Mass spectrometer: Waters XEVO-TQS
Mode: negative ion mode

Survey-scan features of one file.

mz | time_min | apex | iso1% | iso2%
61.955 | 5.47 | 5.9e6 | - | -
169.415 | 5.47 | 2.1e6 | - | -
127.085 | 5.47 | 2.1e6 | - | -
292.936 | 5.47 | 1.7e6 | - | -
215.840 | 5.47 | 1.5e6 | - | -
213.407 | 5.47 | 1.2e6 | - | -
310.800 | 5.51 | 1.7e6 | - | -
269.180 | 5.51 | 1.7e6 | - | -
313.233 | 5.51 | 1.6e6 | - | -
215.776 | 5.51 | 1.5e6 | - | -
162.947 | 5.51 | 1.2e6 | - | -
291.207 | 5.54 | 8.1e6 | - | -
291.143 | 5.54 | 7.5e6 | - | -
291.271 | 5.54 | 7.4e6 | - | -
61.891 | 5.54 | 7.1e6 | - | -
290.823 | 5.54 | 6.9e6 | - | -
290.887 | 5.54 | 6.9e6 | - | -
291.463 | 5.54 | 6.8e6 | - | -
62.147 | 5.54 | 6.7e6 | - | -
291.399 | 5.54 | 6.4e6 | - | -
281.410 | 5.54 | 2.6e6 | - | -
168.454 | 5.54 | 2.4e6 | - | -
127.149 | 5.54 | 1.9e6 | - | -
219.234 | 5.54 | 1.9e6 | - | -
94.681 | 5.54 | 1.6e6 | - | -
288.966 | 5.54 | 1.6e6 | - | -
206.684 | 5.54 | 1.5e6 | - | -
269.052 | 5.54 | 1.5e6 | - | -
290.951 | 5.57 | 8.8e6 | - | -
291.079 | 5.57 | 8.3e6 | - | -
290.759 | 5.57 | 7.8e6 | - | -
291.015 | 5.57 | 7.4e6 | - | -
291.527 | 5.57 | 5.6e6 | - | -
290.695 | 5.57 | 5.1e6 | - | -
291.335 | 5.57 | 4.9e6 | - | -
290.630 | 5.57 | 4.7e6 | - | -
61.571 | 5.57 | 4.5e6 | - | -
136.115 | 5.57 | 3.9e6 | - | -
292.039 | 5.57 | 1.9e6 | - | -
126.829 | 5.57 | 1.9e6 | - | -
292.615 | 5.57 | 1.9e6 | - | -
280.642 | 5.57 | 1.4e6 | - | -
228.903 | 5.57 | 1.3e6 | - | -
292.680 | 5.57 | 1.2e6 | - | -
218.658 | 5.57 | 1.1e6 | - | -
62.275 | 5.61 | 4.8e6 | - | -
135.667 | 5.61 | 4.0e6 | - | -
316.755 | 5.61 | 2.3e6 | - | -
126.701 | 5.61 | 1.5e6 | - | -
312.977 | 5.61 | 9.8e5 | - | -
168.902 | 5.64 | 6.7e6 | - | -
135.923 | 5.64 | 3.4e6 | - | -
316.691 | 5.64 | 2.2e6 | - | -
61.763 | 5.68 | 6.8e6 | - | -
316.627 | 5.68 | 2.3e6 | - | -
316.883 | 5.68 | 2.0e6 | - | -
325.399 | 5.68 | 1.9e6 | - | -
126.573 | 5.68 | 1.6e6 | - | -
316.435 | 5.68 | 1.6e6 | - | -
316.819 | 5.71 | 2.3e6 | - | -
268.796 | 5.71 | 2.0e6 | - | -
255.541 | 5.71 | 1.6e6 | - | -
168.838 | 5.74 | 6.3e6 | - | -
136.243 | 5.74 | 3.0e6 | - | -
94.809 | 5.74 | 2.9e6 | - | -
305.165 | 5.74 | 1.7e6 | - | -
294.664 | 5.78 | 9.1e6 | - | -
295.497 | 5.78 | 8.5e6 | - | -
295.561 | 5.78 | 6.9e6 | - | -
294.600 | 5.78 | 5.0e6 | - | -
169.222 | 5.78 | 4.7e6 | - | -
295.625 | 5.78 | 4.0e6 | - | -
295.753 | 5.78 | 3.9e6 | - | -
296.137 | 5.78 | 3.8e6 | - | -
296.329 | 5.78 | 3.4e6 | - | -
295.689 | 5.78 | 3.2e6 | - | -
296.265 | 5.78 | 2.9e6 | - | -
295.817 | 5.78 | 2.4e6 | - | -
296.073 | 5.78 | 2.3e6 | - | -
229.096 | 5.78 | 1.4e6 | - | -
304.845 | 5.78 | 1.4e6 | - | -
61.699 | 5.81 | 6.9e6 | - | -
61.635 | 5.81 | 5.4e6 | - | -
168.518 | 5.81 | 3.8e6 | - | -
62.339 | 5.81 | 2.7e6 | - | -
317.011 | 5.81 | 2.5e6 | - | -
229.032 | 5.81 | 2.3e6 | - | -
224.421 | 5.81 | 2.3e6 | - | -
228.775 | 5.81 | 1.6e6 | - | -
168.646 | 5.85 | 4.2e6 | - | -
135.859 | 5.85 | 3.9e6 | - | -
135.795 | 5.85 | 3.6e6 | - | -
135.731 | 5.85 | 3.6e6 | - | -
136.307 | 5.85 | 3.6e6 | - | -
226.918 | 5.85 | 3.3e6 | - | -
226.470 | 5.85 | 2.5e6 | - | -
247.537 | 5.85 | 2.3e6 | - | -
254.965 | 5.85 | 1.9e6 | - | -
247.793 | 5.88 | 4.2e6 | - | -
135.987 | 5.88 | 3.5e6 | - | -
136.179 | 5.88 | 3.2e6 | - | -
226.854 | 5.88 | 3.0e6 | - | -
326.936 | 5.88 | 3.0e6 | - | -
213.087 | 5.88 | 2.9e6 | - | -
224.485 | 5.88 | 2.8e6 | - | -
228.839 | 5.88 | 2.3e6 | - | -
226.726 | 5.88 | 2.2e6 | - | -
178.316 | 5.88 | 2.1e6 | - | -
326.807 | 5.88 | 2.1e6 | - | -
327.640 | 5.88 | 2.0e6 | - | -
325.527 | 5.88 | 1.9e6 | - | -
62.211 | 5.91 | 5.1e6 | - | -
61.507 | 5.91 | 4.1e6 | - | -
180.493 | 5.91 | 3.9e6 | - | -
278.465 | 5.91 | 3.3e6 | - | -
226.982 | 5.91 | 2.6e6 | - | -
248.049 | 5.91 | 2.5e6 | - | -
227.046 | 5.91 | 2.4e6 | - | -
227.110 | 5.91 | 2.0e6 | - | -
247.281 | 5.91 | 1.7e6 | - | -
168.774 | 5.95 | 5.2e6 | - | -
169.287 | 5.95 | 4.9e6 | - | -
168.582 | 5.95 | 4.1e6 | - | -
135.603 | 5.95 | 3.9e6 | - | -
212.703 | 5.95 | 3.4e6 | - | -
212.959 | 5.95 | 3.2e6 | - | -
213.023 | 5.95 | 3.2e6 | - | -
247.985 | 5.95 | 3.0e6 | - | -
180.429 | 5.95 | 2.4e6 | - | -
210.654 | 5.95 | 2.1e6 | - | -
226.790 | 5.95 | 1.9e6 | - | -
234.859 | 5.98 | 1.0e7 | - | -
234.474 | 5.98 | 9.6e6 | - | -
283.139 | 5.98 | 9.5e6 | - | -
234.666 | 5.98 | 9.4e6 | - | -
283.075 | 5.98 | 9.0e6 | - | -
234.795 | 5.98 | 8.9e6 | - | -
234.410 | 5.98 | 8.7e6 | - | -
283.011 | 5.98 | 8.6e6 | - | -
230.888 | 5.98 | 7.7e6 | - | -
233.130 | 5.98 | 7.5e6 | - | -
230.824 | 5.98 | 7.4e6 | - | -
233.194 | 5.98 | 7.1e6 | - | -
282.947 | 5.98 | 7.0e6 | - | -
282.755 | 5.98 | 7.0e6 | - | -
283.331 | 5.98 | 6.7e6 | - | -
282.883 | 5.98 | 6.7e6 | - | -
283.395 | 5.98 | 6.6e6 | - | -
230.632 | 5.98 | 6.6e6 | - | -
230.376 | 5.98 | 6.2e6 | - | -
232.233 | 5.98 | 5.9e6 | - | -
230.504 | 5.98 | 5.8e6 | - | -
231.145 | 5.98 | 5.6e6 | - | -
233.258 | 5.98 | 4.9e6 | - | -
212.895 | 5.98 | 4.4e6 | - | -
212.831 | 5.98 | 3.9e6 | - | -
212.767 | 5.98 | 3.8e6 | - | -
213.151 | 5.98 | 3.3e6 | - | -
255.605 | 5.98 | 2.9e6 | - | -
280.898 | 5.98 | 2.6e6 | - | -
247.857 | 5.98 | 2.6e6 | - | -
324.695 | 5.98 | 2.6e6 | - | -
280.962 | 5.98 | 2.6e6 | - | -
212.575 | 5.98 | 2.3e6 | - | -
236.651 | 6.02 | 6.3e6 | - | -
309.327 | 6.02 | 5.9e6 | - | -
212.639 | 6.02 | 5.1e6 | - | -
236.780 | 6.02 | 5.0e6 | - | -
235.243 | 6.02 | 4.8e6 | - | -
236.523 | 6.02 | 4.8e6 | - | -
255.413 | 6.02 | 4.1e6 | - | -
158.848 | 6.02 | 3.9e6 | - | -
236.331 | 6.02 | 3.7e6 | - | -
236.395 | 6.02 | 3.7e6 | - | -
309.519 | 6.02 | 3.6e6 | - | -
279.041 | 6.02 | 3.5e6 | - | -
278.657 | 6.02 | 3.4e6 | - | -
257.590 | 6.02 | 3.3e6 | - | -
278.785 | 6.02 | 3.2e6 | - | -
325.015 | 6.02 | 3.1e6 | - | -
158.784 | 6.02 | 3.1e6 | - | -
158.656 | 6.02 | 2.8e6 | - | -
255.093 | 6.02 | 2.2e6 | - | -
308.943 | 6.05 | 6.5e6 | - | -
309.007 | 6.05 | 5.6e6 | - | -
308.751 | 6.05 | 5.0e6 | - | -
309.455 | 6.05 | 4.9e6 | - | -
278.401 | 6.05 | 2.9e6 | - | -
159.105 | 6.05 | 2.9e6 | - | -
234.218 | 6.05 | 2.9e6 | - | -
224.549 | 6.05 | 2.8e6 | - | -
176.779 | 6.05 | 2.4e6 | - | -
146.553 | 6.08 | 9.4e6 | - | -
147.322 | 6.08 | 8.2e6 | - | -
305.422 | 6.08 | 8.0e6 | - | -
276.672 | 6.08 | 7.7e6 | - | -
146.489 | 6.08 | 7.6e6 | - | -
276.736 | 6.08 | 7.1e6 | - | -
276.992 | 6.08 | 6.9e6 | - | -
276.800 | 6.08 | 6.9e6 | - | -
